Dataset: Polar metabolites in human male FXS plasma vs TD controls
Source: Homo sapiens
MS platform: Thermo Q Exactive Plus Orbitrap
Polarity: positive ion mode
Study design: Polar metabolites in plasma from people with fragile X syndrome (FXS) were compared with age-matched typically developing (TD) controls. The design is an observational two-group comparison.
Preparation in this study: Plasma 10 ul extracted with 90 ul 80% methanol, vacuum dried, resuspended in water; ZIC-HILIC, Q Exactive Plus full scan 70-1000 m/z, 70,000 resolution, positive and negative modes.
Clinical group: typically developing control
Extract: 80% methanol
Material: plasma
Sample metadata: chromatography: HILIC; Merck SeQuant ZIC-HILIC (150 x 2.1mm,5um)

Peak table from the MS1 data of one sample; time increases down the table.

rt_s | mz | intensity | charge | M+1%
144 | 306.263 | 2.1e5 | - | -
144 | 107.086 | 1.9e5 | - | -
144 | 178.086 | 1.7e5 | - | -
144 | 279.231 | 1.3e5 | - | -
144 | 209.117 | 1.1e5 | - | -
144 | 313.175 | 1.1e5 | - | -
144 | 383.217 | 1.1e5 | - | -
145 | 196.084 | 5.0e5 | - | -
145 | 787.663 | 4.4e5 | - | -
145 | 257.149 | 3.7e5 | - | -
145 | 194.081 | 3.7e5 | - | -
145 | 202.086 | 3.4e5 | - | -
145 | 466.315 | 3.3e5 | - | -
145 | 336.216 | 2.8e5 | - | -
145 | 384.274 | 2.6e5 | - | -
145 | 166.086 | 2.3e5 | - | -
145 | 299.138 | 2.3e5 | - | -
145 | 241.118 | 2.2e5 | - | -
145 | 221.169 | 2.2e5 | - | -
145 | 360.274 | 2.1e5 | - | -
145 | 198.149 | 2.1e5 | - | -
145 | 180.102 | 1.9e5 | - | -
145 | 601.264 | 1.6e5 | - | -
145 | 209.128 | 1.6e5 | - | -
145 | 192.159 | 1.6e5 | - | -
145 | 212.020 | 1.3e5 | - | -
145 | 186.112 | 1.2e5 | - | -
145 | 120.081 | 1.2e5 | - | -
145 | 168.102 | 1.2e5 | - | -
145 | 183.101 | 1.1e5 | - | -
145 | 128.107 | 1.1e5 | - | -
145 | 198.112 | 1.0e5 | - | -
145 | 220.097 | 9.6e4 | - | -
145 | 227.127 | 8.5e4 | - | -
147 | 248.131 | 5.9e5 | - | -
147 | 312.216 | 5.8e5 | - | -
147 | 300.216 | 4.2e5 | - | -
147 | 358.258 | 4.1e5 | - | -
147 | 558.292 | 3.2e5 | 1 | 40
147 | 366.336 | 2.9e5 | - | -
147 | 402.284 | 2.7e5 | - | -
147 | 138.066 | 2.2e5 | - | -
147 | 245.149 | 2.1e5 | - | -
147 | 330.227 | 2.0e5 | - | -
147 | 206.081 | 1.7e5 | - | -
147 | 158.117 | 1.6e5 | - | -
147 | 202.144 | 1.5e5 | - | -
147 | 210.112 | 1.5e5 | - | -
147 | 208.097 | 1.5e5 | - | -
147 | 222.112 | 1.4e5 | - | -
147 | 365.206 | 1.4e5 | - | -
147 | 231.170 | 1.2e5 | - | -
147 | 236.128 | 8.8e4 | - | -
147 | 205.097 | 8.0e4 | - | -
148 | 332.243 | 4.0e5 | - | -
148 | 140.107 | 9.6e4 | - | -
148 | 226.107 | 9.4e4 | - | -
150 | 369.351 | 4.5e5 | 1 | 28
150 | 308.185 | 3.2e5 | - | -
150 | 125.107 | 2.8e5 | - | -
150 | 515.169 | 2.5e5 | - | -
150 | 788.668 | 2.4e5 | - | -
150 | 243.134 | 2.1e5 | - | -
150 | 228.123 | 8.9e4 | - | -
150 | 133.086 | 8.7e4 | - | -
150 | 816.701 | 8.7e4 | - | -
151 | 126.091 | 6.3e5 | - | -
151 | 603.589 | 1.6e5 | - | -
151 | 143.118 | 1.2e5 | - | -
152 | 204.138 | 1.8e5 | - | -
152 | 155.118 | 1.8e5 | - | -
152 | 274.201 | 1.0e5 | - | -
152 | 836.545 | 9.7e4 | - | -
152 | 507.496 | 9.5e4 | - | -
152 | 161.096 | 9.0e4 | - | -
152 | 132.065 | 8.6e4 | - | -
154 | 492.477 | 5.1e5 | 1 | 32
154 | 518.492 | 4.2e5 | 1 | 45
154 | 192.138 | 3.4e5 | - | -
154 | 548.539 | 1.9e5 | - | -
154 | 156.102 | 1.4e5 | - | -
154 | 628.602 | 1.2e5 | - | -
154 | 184.097 | 1.1e5 | - | -
154 | 577.574 | 1.0e5 | - | -
154 | 217.999 | 1.0e5 | - | -
154 | 805.553 | 9.2e4 | - | -
154 | 170.096 | 8.2e4 | - | -
154 | 104.110 | 7.2e4 | - | -
155 | 161.165 | 1.8e5 | - | -
155 | 368.424 | 1.4e5 | - | -
155 | 227.139 | 1.0e5 | - | -
157 | 130.086 | 4.5e5 | - | -
157 | 546.524 | 1.6e5 | - | -
157 | 227.175 | 9.0e4 | - | -
157 | 280.121 | 7.9e4 | - | -
158 | 506.493 | 2.0e5 | - | -
158 | 815.696 | 1.8e5 | - | -
158 | 522.514 | 1.5e5 | - | -
158 | 430.389 | 1.2e5 | - | -
158 | 820.523 | 1.2e5 | - | -
